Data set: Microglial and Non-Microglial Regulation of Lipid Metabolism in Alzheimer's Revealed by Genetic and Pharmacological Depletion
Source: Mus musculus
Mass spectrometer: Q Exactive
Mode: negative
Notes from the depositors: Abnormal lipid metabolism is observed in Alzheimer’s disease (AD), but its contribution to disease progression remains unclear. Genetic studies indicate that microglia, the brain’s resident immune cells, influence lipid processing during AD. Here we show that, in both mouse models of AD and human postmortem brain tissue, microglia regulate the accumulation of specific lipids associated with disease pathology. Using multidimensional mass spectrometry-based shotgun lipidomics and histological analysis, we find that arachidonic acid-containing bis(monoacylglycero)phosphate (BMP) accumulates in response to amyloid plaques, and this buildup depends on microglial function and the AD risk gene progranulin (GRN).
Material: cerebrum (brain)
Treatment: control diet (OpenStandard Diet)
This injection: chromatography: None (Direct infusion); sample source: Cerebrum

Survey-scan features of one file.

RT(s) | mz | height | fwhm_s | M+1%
222 | 850.926 | 4.9e3 | 5 | -
223 | 780.514 | 5.3e3 | 18 | -
223 | 556.315 | 4.7e3 | 14 | -
223 | 846.657 | 4.6e3 | 23 | -
223 | 684.942 | 8.3e3 | 52 | -
223 | 974.932 | 6.2e3 | 6 | -
223 | 797.563 | 4.7e3 | 10 | -
223 | 997.934 | 4.5e3 | 2 | -
223 | 871.948 | 4.0e3 | 5 | -
223 | 645.910 | 4.0e3 | 4 | -
223 | 695.475 | 3.8e3 | 5 | -
224 | 828.511 | 4.5e3 | 10 | -
224 | 977.929 | 4.4e3 | 5 | -
224 | 701.510 | 4.2e3 | 10 | -
224 | 624.349 | 4.2e3 | 7 | -
225 | 940.948 | 3.3e3 | 3 | -
225 | 825.452 | 5.0e3 | 8 | -
225 | 608.318 | 4.7e3 | 4 | -
226 | 762.345 | 6.4e3 | 13 | -
226 | 908.941 | 5.4e3 | 29 | -
226 | 924.935 | 5.0e3 | 8 | -
226 | 993.421 | 4.9e3 | 11 | -
226 | 886.940 | 4.2e3 | 10 | -
226 | 717.524 | 4.1e3 | 4 | -
227 | 961.936 | 4.5e3 | 9 | -
227 | 666.360 | 4.5e3 | 8 | -
227 | 667.322 | 4.4e3 | 8 | -
227 | 570.963 | 4.1e3 | 11 | -
228 | 703.941 | 6.2e3 | 11 | -
228 | 918.925 | 5.9e3 | 8 | -
228 | 957.786 | 4.9e3 | 3 | -
228 | 611.406 | 4.8e3 | 6 | -
228 | 757.935 | 4.6e3 | 4 | -
228 | 593.951 | 4.3e3 | 11 | -
228 | 820.947 | 3.7e3 | 4 | -
229 | 750.933 | 5.9e3 | 12 | -
229 | 780.529 | 3.9e3 | 7 | -
229 | 874.925 | 6.2e3 | 3 | -
229 | 840.952 | 4.1e3 | 5 | -
229 | 677.447 | 3.8e3 | 5 | -
230 | 728.903 | 7.7e3 | 6 | -
230 | 598.495 | 4.4e3 | 3 | -
230 | 867.928 | 4.4e3 | 4 | -
230 | 808.547 | 4.6e3 | 5 | -
231 | 629.417 | 4.4e3 | 6 | -
231 | 620.864 | 4.1e3 | 5 | -
231 | 602.317 | 5.1e3 | 10 | -
231 | 624.299 | 4.9e3 | 4 | -
232 | 791.936 | 8.6e3 | 17 | -
232 | 645.910 | 5.3e3 | 4 | -
233 | 837.620 | 5.2e3 | 13 | -
233 | 793.937 | 5.0e3 | 3 | -
233 | 683.325 | 4.0e3 | 5 | -
233 | 906.924 | 6.1e3 | 27 | -
233 | 744.951 | 6.0e3 | 25 | -
233 | 624.349 | 5.5e3 | 8 | -
233 | 871.948 | 4.5e3 | 4 | -
233 | 900.938 | 4.4e3 | 4 | -
234 | 636.955 | 4.4e3 | 5 | -
234 | 648.350 | 4.1e3 | 6 | -
234 | 652.966 | 3.9e3 | 5 | -
234 | 843.530 | 3.8e3 | 5 | -
236 | 641.445 | 4.8e3 | 5 | -
236 | 901.542 | 4.5e3 | 6 | -
236 | 911.939 | 4.2e3 | 3 | -
236 | 825.452 | 4.0e3 | 3 | -
236 | 798.483 | 6.4e3 | 5 | -
236 | 890.950 | 5.2e3 | 5 | -
236 | 558.331 | 4.8e3 | 5 | -
236 | 742.421 | 4.6e3 | 5 | -
236 | 725.434 | 4.3e3 | 5 | -
236 | 670.346 | 4.3e3 | 4 | -
237 | 643.947 | 5.9e3 | 6 | -
237 | 784.503 | 5.5e3 | 8 | -
237 | 859.525 | 4.3e3 | 6 | -
237 | 954.840 | 4.3e3 | 10 | -
237 | 865.501 | 3.8e3 | 4 | -
237 | 717.524 | 5.1e3 | 4 | -
238 | 732.443 | 3.5e3 | 5 | -
